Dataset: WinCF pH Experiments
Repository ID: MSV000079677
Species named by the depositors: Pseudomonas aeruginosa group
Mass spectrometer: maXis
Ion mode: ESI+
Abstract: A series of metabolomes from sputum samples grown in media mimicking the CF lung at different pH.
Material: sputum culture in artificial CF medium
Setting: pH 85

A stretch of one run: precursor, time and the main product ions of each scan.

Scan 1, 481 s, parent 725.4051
78.8852|82; 123.0649|82; 126.0576|150; 168.0660|73; 169.1629|86; 175.1535|78; 184.0733|1000; 185.0751|364
186.0790|157; 195.1644|69; 209.1264|69; 210.1135|76; 259.1303|69; 283.1725|76; 313.1972|72; 313.2711|99
329.1806|76; 337.2655|80; 350.1403|70; 361.2781|70; 362.2801|73; 363.2947|74; 366.3587|78; 370.3454|84
375.2849|81; 381.2812|74; 393.3178|92; 537.5864|73; 544.4871|108; 545.4407|93; 545.5130|73; 550.4940|70
659.2843|135; 666.4832|114; 667.4841|134; 668.4968|92

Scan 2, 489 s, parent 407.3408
95.0888|25; 98.9871|20; 109.0640|26; 115.0753|27; 120.0798|17; 123.1155|16; 125.0007|19; 129.9116|32
145.0433|26; 148.1068|22; 150.0900|20; 154.0632|17; 157.0954|20; 166.0592|19; 166.1027|22; 176.8754|19
184.0731|111; 185.0750|18; 196.1651|20; 217.0940|19; 235.9069|19; 240.1050|18; 243.2756|20; 251.1796|18
252.1804|17; 264.2680|55; 265.1125|18; 265.2751|20; 271.2321|17; 292.3129|26; 308.3051|17; 328.6790|22
333.3515|23; 336.0316|21; 405.3812|20; 407.3398|1000

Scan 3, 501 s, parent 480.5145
118.0929|76; 121.1080|61; 121.1255|85; 127.0413|92; 135.1147|80; 140.1421|86; 168.9432|88; 179.0632|98
181.1198|77; 184.0711|185; 200.0738|54; 200.1273|121; 221.1192|101; 224.0998|55; 225.1455|76; 226.2474|45
227.2112|98; 256.2587|140; 286.2984|67; 288.1580|97; 319.0851|61; 326.3159|39; 348.1529|57; 356.2066|65
368.3739|49; 374.3072|65; 383.3434|64; 390.9951|64; 405.3771|62; 419.2696|61; 423.3456|85; 425.2126|42
456.1492|64; 465.3825|65; 478.3794|43; 480.5124|1000

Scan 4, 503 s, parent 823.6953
129.1267|62; 146.9865|68; 153.9547|64; 156.0781|61; 175.0955|73; 184.0721|1000; 184.1121|68; 185.0754|180
189.1083|65; 191.1365|61; 264.2654|115; 282.2799|68; 322.2031|62; 339.3229|69; 405.1009|65; 414.3955|70
419.3428|62; 422.3440|70; 422.3726|64; 423.3441|958; 424.3438|352; 424.4177|67; 426.3076|72; 494.5593|85
495.5712|68; 511.5691|76; 524.3671|68; 565.5046|143; 628.6091|80; 645.4850|67; 646.6168|127; 674.5993|65
742.5458|83; 762.5085|68; 766.5496|78; 808.6533|67

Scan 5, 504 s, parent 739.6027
164.0189|23; 169.8201|23; 184.0719|138; 195.2476|32; 206.0417|22; 263.2162|21; 302.2726|23; 343.2153|20
377.2761|23; 379.9972|24; 380.2297|22; 380.8307|22; 381.2975|1000; 382.3002|302; 382.3456|21; 383.3009|64
424.3593|25; 549.4857|22; 558.4819|36; 599.5019|61; 600.5275|28; 601.5253|43; 603.5304|31; 682.4757|62
683.4919|51; 720.7012|24

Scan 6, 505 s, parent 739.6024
146.9817|160; 176.1082|133; 184.0707|1000; 184.1148|105; 185.0789|123; 195.0004|117; 231.1380|109; 306.2732|125
313.2813|103; 328.2612|107; 339.2972|111; 360.2433|123; 369.3587|156; 377.3190|109; 381.1139|111; 381.2936|920
382.2946|289; 413.2996|119; 439.3629|111; 442.3053|125; 478.3314|127; 479.3101|138; 494.5520|121; 547.4753|129
556.5002|103; 558.4964|127; 599.5013|392; 600.4968|166; 601.5270|296; 602.5168|187; 603.5340|166; 679.4515|105
680.5035|109; 682.4733|248; 683.4785|105; 684.5015|140

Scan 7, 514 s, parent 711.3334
125.0975|110; 133.0685|107; 133.0846|120; 161.1046|107; 163.1572|116; 181.0931|112; 184.0726|1000; 184.1149|150
185.0730|146; 185.0779|97; 231.0929|99; 237.2953|122; 241.1506|108; 276.2246|112; 289.2288|88; 291.1894|116
298.3115|95; 301.1816|99; 311.2302|84; 313.2816|112; 314.2675|107; 337.2743|202; 359.2181|86; 397.2222|105
413.2554|84; 433.3549|122; 439.4300|84; 444.3522|84; 452.3238|84; 476.3080|90; 495.5741|93; 508.5392|99
573.4938|131; 653.2806|157; 670.6148|103; 708.4841|131

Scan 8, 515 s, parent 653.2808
117.0885|111; 173.0709|94; 175.0141|149; 177.1109|106; 204.0904|123; 244.1261|115; 245.0587|123; 262.2176|104
264.2660|106; 265.1581|125; 282.2751|193; 287.1366|92; 325.0210|125; 327.2502|96; 331.2321|104; 333.3374|102
337.2684|141; 341.2078|100; 361.3120|100; 366.1418|109; 383.2554|108; 385.1646|141; 397.3688|136; 399.3485|96
422.7529|147; 465.1169|113; 482.3921|92; 541.1481|232; 597.2129|764; 598.2221|281; 616.6272|94; 634.6083|147
635.6142|98; 650.4461|113; 650.5272|100; 653.2820|1000

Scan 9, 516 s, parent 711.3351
99.0762|121; 124.9986|108; 149.1320|104; 161.0818|110; 162.0976|112; 163.1470|166; 164.0089|91; 177.1135|108
183.8723|136; 184.0705|1000; 185.0793|202; 186.0728|175; 263.1777|108; 312.1005|110; 313.2956|147; 315.2231|97
325.1643|116; 335.2417|93; 337.2628|202; 338.2693|90; 343.9929|127; 357.2804|119; 375.3233|104; 385.3323|123
389.2677|97; 402.3492|93; 413.2756|114; 441.3792|93; 567.4399|95; 573.4869|218; 574.4838|110; 597.2141|274
627.5989|104; 653.2928|235; 675.2659|202; 708.4743|259

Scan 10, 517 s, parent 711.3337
91.0582|122; 123.1133|109; 168.0710|191; 179.0977|122; 184.0723|1000; 184.1850|129; 185.0754|182; 185.1114|149
186.0782|153; 189.1630|158; 213.1670|120; 225.1186|107; 235.1047|111; 244.9963|104; 277.2131|104; 280.2164|153
286.7425|133; 307.2347|153; 313.2673|140; 329.2380|120; 334.1687|135; 339.2533|135; 342.3100|140; 347.2780|129
367.2073|160; 399.1934|113; 424.3276|107; 464.1054|122; 496.5655|140; 523.4799|109; 573.4878|187; 574.5047|111
597.2108|160; 615.5314|111; 653.3893|107; 707.4908|211

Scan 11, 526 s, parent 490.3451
95.0869|75; 100.1136|47; 129.0703|50; 132.1072|73; 153.0878|52; 167.0392|63; 220.1744|53; 227.1273|52
242.2847|133; 246.9542|47; 249.0892|52; 270.2805|72; 270.3067|64; 277.1735|48; 292.2995|50; 304.7383|52
305.1272|141; 305.1861|59; 306.1260|62; 345.1588|51; 350.0471|61; 361.1927|1000; 362.1987|294; 363.1914|53
373.7306|54; 408.2758|50; 417.2556|415; 418.2546|262; 419.2574|86; 431.2965|56; 442.7697|60; 449.0027|50
449.3282|54; 473.3163|51; 474.3179|51; 477.1021|57

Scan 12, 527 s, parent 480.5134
107.0886|89; 109.0268|51; 123.0539|70; 123.1201|59; 132.1027|53; 144.0971|66; 155.0593|54; 163.1484|48
171.0581|80; 194.1162|58; 211.0567|50; 225.1516|45; 228.2252|52; 234.1550|58; 254.2809|49; 255.2889|44
256.2685|45; 258.2671|67; 263.2390|61; 282.3169|49; 286.3148|78; 297.2174|64; 298.2979|47; 298.3287|59
331.3299|50; 338.3353|65; 341.3048|59; 352.1218|53; 354.3746|48; 366.1913|69; 385.7852|64; 387.3681|62
399.3249|51; 421.0994|44; 465.5244|69; 480.5115|1000

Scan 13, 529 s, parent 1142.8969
286.3040|84; 327.1206|69; 459.9566|87; 473.3311|88; 480.5058|78; 489.4771|94; 494.5609|74; 518.3668|65
519.3618|125; 519.4095|127; 519.5034|68; 520.3629|95; 520.5685|125; 521.4187|95; 521.5125|66; 521.5711|105
522.3781|104; 522.5952|1000; 522.6934|69; 522.7433|76; 522.9024|78; 523.4044|130; 523.5071|71; 523.5987|571
524.3925|81; 524.5219|87; 524.6144|84; 525.5309|65; 656.6401|81; 658.4395|66; 660.2565|68; 674.6406|74
718.6162|75; 758.5724|75; 838.5359|74; 857.6851|92

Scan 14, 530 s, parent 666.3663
104.1023|113; 126.0494|115; 140.0573|115; 159.1123|153; 184.0702|142; 185.0734|125; 186.0720|504; 205.0385|121
213.2103|174; 227.1330|113; 233.2187|123; 243.1732|132; 252.2676|119; 254.2510|117; 263.7032|109; 264.2668|203
265.1351|136; 271.2070|184; 272.2133|163; 279.1131|316; 279.1524|111; 295.0516|115; 316.0208|149; 353.3756|109
383.2782|163; 390.3072|125; 453.1238|109; 509.1818|402; 510.1869|161; 523.4731|515; 525.4187|111; 565.2454|245
612.5953|113; 621.3065|1000; 622.3196|123; 664.5555|123

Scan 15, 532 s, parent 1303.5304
123.9396|150; 292.1025|122; 387.3249|122; 439.7716|136; 494.5479|166; 506.3674|150; 538.3653|175; 561.3999|188
628.4258|133; 675.5293|119; 676.5940|125; 677.0956|130; 679.3615|1000; 680.3656|468; 681.3733|152; 682.3610|227
682.4980|125; 685.2529|305; 685.3290|197; 686.2637|330; 687.2193|150; 687.5023|144; 758.5181|155; 780.5466|141
782.5527|158; 784.6192|163; 784.6950|133; 785.4915|122; 785.5695|127; 789.6384|172; 806.5634|213; 808.5363|133
810.6340|177; 911.6886|147; 920.4423|133; 1167.9563|125

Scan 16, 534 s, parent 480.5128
95.0851|49; 107.0846|39; 121.1005|41; 132.0982|51; 134.0979|45; 152.0691|49; 153.0559|36; 154.0561|36
169.1605|47; 173.1339|36; 204.1064|39; 219.2230|52; 225.0563|36; 252.0977|52; 254.0171|39; 254.2830|83
256.2690|41; 258.2769|72; 297.2244|51; 308.1418|49; 308.2918|41; 338.3355|39; 351.2088|49; 368.3438|39
388.2217|49; 389.9587|45; 421.8587|54; 424.7993|37; 438.2686|49; 441.3463|93; 459.3394|41; 464.5120|70
465.5376|41; 478.3105|55; 478.4443|39; 480.5138|1000

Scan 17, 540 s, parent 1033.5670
127.1108|25; 175.1271|24; 224.8116|27; 375.2231|25; 396.3503|25; 412.3183|24; 412.3706|78; 413.2642|1000
413.3986|44; 413.9436|28; 414.1177|29; 414.2711|176; 414.3426|28; 414.3875|24; 415.1729|24; 415.2773|73
416.2742|35; 417.2912|47; 432.2733|27; 494.5636|71; 495.5663|47; 555.4015|24; 559.4329|25; 562.3799|24
604.9645|27; 621.3002|41; 622.3123|93; 623.3085|43; 642.4455|27; 643.2899|512; 644.2971|246; 645.3077|27
661.2986|49; 662.3101|30; 666.3591|33; 758.5724|24

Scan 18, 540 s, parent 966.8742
184.0721|90; 215.1392|109; 230.1368|115; 231.1562|86; 312.2304|92; 345.2068|73; 345.2881|70; 345.4248|75
346.1936|72; 347.2524|150; 347.2956|82; 348.2096|109; 349.2374|75; 351.2382|82; 392.3011|90; 431.3089|73
460.3960|75; 492.3753|79; 493.8585|80; 494.0009|95; 494.2561|75; 494.5619|1000; 495.2968|153; 495.5707|301
496.5717|235; 612.1729|69; 621.1913|85; 621.2986|211; 622.3120|85; 643.2845|178; 643.3477|99; 659.2917|89
685.2336|90; 780.5576|77; 851.5316|82; 910.6505|77

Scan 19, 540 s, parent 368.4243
95.0869|60; 100.0460|37; 102.0561|57; 108.0885|39; 120.9877|34; 125.0930|34; 127.0391|44; 134.0678|34
135.1378|35; 142.1281|38; 149.1295|39; 184.0728|34; 185.1223|42; 198.1413|35; 235.1962|38; 264.2719|34
265.2876|35; 266.1462|36; 273.9596|38; 274.1340|45; 286.1337|37; 297.0664|30; 301.2264|42; 305.2833|34
313.1267|28; 324.3253|33; 324.3690|43; 326.3446|50; 352.3559|110; 352.3983|45; 353.3593|40; 357.8404|25
362.1209|25; 366.3661|33; 368.4243|1000

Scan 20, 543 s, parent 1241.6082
121.1036|55; 460.3791|58; 494.5670|58; 511.4930|65; 565.2497|80; 582.3431|55; 605.6035|58; 619.4890|85
620.4369|102; 620.4793|65; 621.1053|56; 621.3102|1000; 621.4089|49; 621.4647|83; 622.3135|365; 622.6142|51
623.3135|49; 623.4647|51; 624.0286|48; 624.0633|92; 625.4346|60; 688.3298|61; 710.4552|48; 720.4509|48
751.5323|70; 762.6626|68; 774.4885|54; 806.5500|61; 810.6072|76; 810.6820|73; 811.6295|73; 815.5907|52
815.6758|49; 1031.1920|68; 1115.1851|49; 1203.4727|63

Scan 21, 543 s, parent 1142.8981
184.0694|42; 286.3078|40; 429.1650|42; 471.9667|69; 483.2351|51; 501.3122|40; 517.3403|40; 519.4139|50
520.4139|41; 520.4299|48; 520.5834|97; 520.7141|35; 521.3839|44; 521.4209|35; 522.3529|36; 522.5969|1000
522.6627|83; 522.6982|35; 523.3964|42; 523.4628|49; 523.6017|558; 524.4138|38; 524.5834|177; 525.4604|44
525.5732|38; 526.4770|38; 528.1933|35; 621.3145|69; 667.4886|45; 732.5755|39; 757.8832|50; 758.5729|52
806.5444|39; 824.7097|39; 831.3109|73; 831.5688|37

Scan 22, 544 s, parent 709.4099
114.0902|40; 119.0886|29; 125.0619|29; 127.1107|29; 137.1323|32; 164.0155|32; 184.0733|1000; 184.1664|34
185.0757|197; 186.0768|113; 230.0975|37; 244.2720|37; 249.1331|37; 255.1585|35; 259.1685|35; 275.1947|38
281.1422|31; 286.3186|28; 288.1141|31; 298.3457|29; 340.2976|33; 342.2992|34; 424.3865|33; 451.3656|32
469.3446|39; 482.5447|29; 483.5102|29; 494.5691|47; 541.4042|32; 567.4634|29; 571.4610|33; 622.7925|30
671.4692|40; 688.5694|34; 706.5324|52; 707.5353|58

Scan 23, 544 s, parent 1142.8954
284.3015|97; 285.2954|99; 286.3047|81; 305.2138|103; 324.3081|110; 351.2567|89; 393.3451|116; 487.3906|87
494.5594|114; 495.5840|81; 508.5838|81; 519.5670|83; 520.5779|95; 521.3705|83; 522.5961|1000; 522.6708|105
523.5986|383; 523.7074|101; 524.4036|172; 524.5773|105; 536.4850|105; 575.4960|209; 608.6957|81; 643.3140|101
659.2712|99; 671.4796|108; 703.5769|93; 712.5439|85; 713.4920|93; 726.5696|130; 739.3915|89; 770.4938|114
797.4529|152; 806.6006|105; 837.7305|128; 1056.8112|91

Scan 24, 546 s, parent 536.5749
97.0527|50; 98.1052|55; 132.0958|66; 133.1006|63; 135.1171|68; 155.0090|57; 165.0900|71; 194.1245|50
225.1337|50; 264.2641|108; 282.2842|77; 282.3173|68; 283.2776|76; 284.2841|56; 284.3076|53; 286.3089|65
287.3119|53; 296.3270|91; 355.3294|75; 363.0182|49; 373.3428|57; 387.3602|48; 388.3702|52; 397.3649|57
422.3444|60; 429.3505|55; 433.3178|67; 435.3186|57; 439.4134|70; 482.5494|67; 490.4059|68; 510.2216|65
518.5529|50; 520.5875|60; 521.5810|76; 536.5767|1000

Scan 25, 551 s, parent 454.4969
115.0752|130; 132.1002|103; 151.1460|103; 184.0796|101; 193.0648|72; 196.1734|104; 198.2166|85; 212.2304|73
213.2393|83; 226.2492|166; 227.2576|106; 230.2456|89; 230.9746|70; 240.2620|77; 252.9120|101; 254.2918|174
258.2785|114; 279.2321|91; 283.3359|87; 286.3014|83; 292.2957|85; 310.3396|87; 314.3727|104; 315.3461|77
318.2437|120; 318.2827|101; 325.2033|87; 338.1555|91; 351.2898|81; 373.3037|93; 375.3150|104; 394.4098|83
396.4257|104; 408.4561|164; 437.4942|72; 454.4937|1000

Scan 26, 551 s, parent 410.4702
98.9870|76; 125.0017|76; 129.0678|64; 132.1002|78; 143.0583|59; 149.0880|73; 150.1408|81; 154.9427|71
161.0690|64; 161.1320|68; 165.0897|79; 184.0737|193; 186.2299|61; 191.1363|91; 214.2498|145; 221.0805|73
235.2112|139; 242.2843|88; 248.1517|139; 264.2658|120; 265.2645|132; 303.2580|117; 319.2232|66; 324.3149|61
327.2389|76; 329.9341|91; 348.0301|86; 348.9318|113; 355.2613|122; 361.2170|68; 363.1955|64; 371.1867|76
377.2622|71; 408.3596|68; 408.4543|73; 410.4698|1000

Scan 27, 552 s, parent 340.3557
95.0889|75; 98.9832|71; 99.0782|58; 100.0739|80; 105.0334|76; 109.1015|79; 110.1108|74; 110.9865|58
114.0903|51; 116.1056|48; 123.0782|53; 125.0020|139; 125.1020|114; 130.1248|66; 149.1296|70; 164.9266|57
177.1216|66; 184.0688|63; 184.1150|78; 185.0954|63; 200.0824|78; 200.1981|66; 213.8614|52; 254.2832|84
256.7616|54; 257.2587|49; 264.2704|95; 266.2826|79; 270.3150|56; 271.1245|66; 274.2362|61; 281.1425|65
284.2947|374; 285.2924|126; 338.3427|51; 340.3543|1000

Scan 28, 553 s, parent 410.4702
105.0701|77; 109.1036|94; 123.1157|116; 143.0587|52; 157.0732|64; 179.1830|56; 181.0798|71; 184.0728|161
211.7735|41; 212.1671|50; 212.2337|86; 219.1699|102; 242.2814|77; 264.2640|78; 265.2651|169; 270.3102|60
276.2842|97; 284.3043|58; 287.0660|94; 291.2031|67; 327.2432|103; 331.1238|63; 351.9727|71; 352.3644|88
367.3753|80; 392.1952|69; 392.3841|119; 395.6512|60; 396.9729|44; 408.2199|52; 410.4729|1000

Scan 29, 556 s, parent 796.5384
66.0015|37; 107.0496|35; 109.1001|48; 133.0984|49; 144.1110|37; 183.9775|47; 184.0728|1000; 185.0770|143
186.0735|82; 198.2114|41; 199.1444|61; 202.1685|39; 219.1712|81; 229.9431|38; 264.2685|104; 313.1655|40
337.2612|61; 341.3070|74; 364.2918|48; 468.2302|40; 494.5639|43; 502.5014|50; 510.5541|44; 590.5836|82
602.5885|77; 604.5970|35; 620.5940|58; 634.5450|41; 652.5425|56; 653.5480|80; 736.5139|37; 752.5792|47
778.5434|39; 788.5644|39; 792.5892|53; 796.5382|45

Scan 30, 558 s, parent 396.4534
96.0858|173; 109.1056|149; 110.0607|137; 114.0882|113; 117.0673|125; 121.1036|122; 123.1178|117; 124.9908|96
144.1710|259; 149.1295|113; 159.1225|108; 170.1286|170; 174.9194|108; 184.0741|141; 193.1590|101; 195.1810|137
211.2068|108; 224.1117|84; 228.2641|132; 240.2654|120; 251.0412|117; 258.1232|101; 264.2675|115; 267.1947|108
271.3273|137; 310.3051|113; 340.3564|103; 349.2702|91; 351.1749|108; 352.1888|94; 353.2341|91; 354.3742|94
358.3445|139; 363.3249|96; 394.3551|132; 396.4578|1000

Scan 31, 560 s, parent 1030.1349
132.1005|96; 167.0818|103; 172.0892|113; 186.0784|86; 199.1389|130; 202.1544|121; 239.1639|105; 282.2803|88
310.9675|113; 361.2821|140; 366.1420|94; 485.2826|100; 492.1421|111; 494.5631|1000; 495.5671|372; 495.7338|113
496.5742|88; 510.5555|109; 523.6125|172; 531.3965|98; 540.5294|90; 547.5041|90; 548.4719|111; 548.5231|105
549.4127|90; 550.3869|103; 552.3846|92; 605.4493|88; 635.5723|92; 712.5077|88; 743.5439|132; 743.5872|113
744.5361|107; 810.6600|88; 909.5360|103; 1027.7679|113

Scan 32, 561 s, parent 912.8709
125.0974|73; 126.0865|63; 173.1153|63; 184.0793|72; 185.0740|67; 244.0329|61; 283.0160|100; 317.2379|79
371.2255|69; 388.3857|88; 390.2801|88; 431.3130|70; 434.1828|75; 434.3175|67; 435.3433|74; 436.3932|67
480.4947|57; 481.5148|65; 494.0617|94; 494.3489|77; 494.5646|1000; 495.5673|251; 496.5811|67; 510.5671|74
535.4405|83; 535.5601|58; 559.5692|61; 605.5391|61; 619.2953|70; 635.5265|59; 650.5197|69; 725.5607|91
739.5375|58; 781.5519|64; 814.5009|62; 910.5124|61

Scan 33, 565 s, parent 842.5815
105.1089|36; 124.9955|39; 135.1196|46; 143.0755|41; 167.1038|34; 168.1075|34; 175.1275|34; 184.0732|1000
184.1040|38; 185.0753|141; 219.1750|62; 220.1739|34; 225.2265|40; 361.1616|42; 365.1617|41; 365.2339|35
365.2985|34; 366.3554|41; 403.3035|38; 494.5696|124; 502.4968|59; 523.4539|39; 528.2446|46; 579.5318|34
582.5552|37; 655.5634|61; 656.5713|66; 656.6927|34; 659.5739|34; 660.5085|41; 689.6250|51; 699.5524|34
782.5598|82; 785.3983|34; 839.5587|35; 840.7007|51

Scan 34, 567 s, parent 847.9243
179.9046|51; 184.0726|1000; 185.0733|87; 185.1033|52; 186.0754|49; 208.1700|39; 210.0988|43; 225.2200|42
226.1606|47; 241.2029|58; 264.2459|52; 338.3386|39; 349.3035|51; 361.2702|47; 365.2102|46; 368.3813|44
381.2769|42; 396.4577|76; 400.2505|49; 441.3151|47; 451.8586|40; 494.5643|401; 495.5669|211; 495.7197|53
496.5704|75; 503.5039|54; 522.4297|46; 523.6481|58; 549.4894|39; 577.5175|47; 705.5939|59; 725.5012|44
730.0378|52; 788.6078|47; 827.7208|46; 845.6892|69

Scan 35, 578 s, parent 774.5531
95.0871|32; 105.9809|34; 120.9653|49; 124.0837|43; 156.1356|31; 164.0078|136; 184.0733|1000; 185.0771|90
194.9343|38; 229.1032|34; 270.0622|30; 339.2907|30; 341.3075|54; 361.2767|71; 368.3708|30; 385.2697|32
386.2784|32; 387.2921|84; 387.3912|32; 410.4761|29; 433.7654|36; 462.3909|35; 494.5646|232; 495.5648|84
591.5276|30; 595.4753|45; 612.5726|30; 633.5158|41; 637.5433|53; 637.5812|30; 661.5970|45; 731.5044|126
732.5056|41; 756.5471|91; 757.5738|48; 774.5488|96

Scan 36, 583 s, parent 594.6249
111.1165|106; 132.0457|124; 181.0854|102; 184.0719|127; 184.1044|118; 200.1248|106; 211.0887|104; 224.0853|104
227.1876|111; 238.1445|122; 243.2111|127; 252.2665|217; 253.7860|102; 254.2856|172; 256.2588|100; 257.1665|115
257.2717|104; 264.2666|1000; 265.2713|228; 271.2726|117; 280.3048|106; 282.2764|346; 282.3167|142; 285.2975|109
287.1572|109; 297.2760|102; 313.2644|100; 322.3572|152; 395.4341|100; 409.1365|100; 411.4598|109; 492.5503|109
507.5632|102; 520.6061|140; 539.6260|111; 576.5950|120

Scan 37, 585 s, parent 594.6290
52.9864|150; 109.1003|111; 116.0841|116; 124.0924|96; 125.1353|105; 131.1107|109; 157.1180|103; 167.1421|93
177.1083|93; 184.0934|100; 186.0865|102; 189.1741|105; 199.1051|94; 210.2172|96; 230.1186|103; 249.1835|93
252.2687|180; 253.2715|105; 254.2828|153; 262.0503|128; 264.0944|102; 264.2686|1000; 265.2706|381; 268.2974|127
269.1283|103; 282.2778|321; 283.2786|244; 284.2886|153; 310.3069|103; 311.1041|94; 312.3222|189; 322.3518|111
367.4057|118; 421.3890|98; 577.5754|121; 594.6265|116

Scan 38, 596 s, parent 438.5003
95.0870|57; 107.0866|52; 109.1057|62; 111.0870|71; 116.0777|60; 124.0880|81; 137.1325|55; 153.1273|73
171.1023|86; 186.2154|52; 197.1885|52; 201.2426|63; 214.2466|50; 235.2117|48; 241.1415|57; 242.2911|51
243.2636|81; 256.2681|51; 285.2503|79; 293.1568|49; 315.1527|50; 318.3118|56; 321.1268|51; 324.3264|50
350.3524|78; 378.2057|64; 381.4250|70; 382.3922|56; 390.3983|53; 392.2070|52; 405.3695|65; 417.8141|52
420.4145|49; 431.4043|48; 436.4842|277; 438.5020|1000

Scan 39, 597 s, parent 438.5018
99.0842|57; 109.0974|57; 121.0994|55; 135.1172|113; 170.0976|72; 171.0972|60; 172.1179|92; 174.1843|77
175.0747|76; 178.0249|91; 181.1575|69; 186.2303|64; 188.1231|68; 210.9731|76; 214.2488|179; 215.2649|57
226.2609|74; 230.2417|57; 242.2842|65; 243.2823|118; 268.2976|59; 270.3070|73; 286.3089|68; 300.1651|64
321.3336|58; 371.1608|59; 393.2235|55; 393.3260|60; 397.2979|77; 403.3231|58; 407.2689|65; 434.3905|65
436.2402|55; 436.4270|68; 436.4862|181; 438.5032|1000

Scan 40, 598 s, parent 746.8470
112.0950|65; 115.0755|68; 118.0888|71; 135.1241|67; 146.0004|82; 146.9829|82; 151.1464|67; 155.0124|67
161.0391|78; 184.0725|1000; 185.0730|81; 209.1448|67; 249.2433|67; 263.2457|69; 264.2646|81; 279.2660|109
282.2837|75; 337.2666|69; 339.2882|69; 356.2295|83; 380.1334|65; 437.3910|86; 494.5630|221; 508.5837|67
510.5568|75; 517.2640|68; 577.5185|109; 587.4806|70; 602.5134|99; 603.5260|188; 631.5297|65; 703.5848|69
744.6317|108; 744.7080|76; 744.8157|144; 746.8453|266
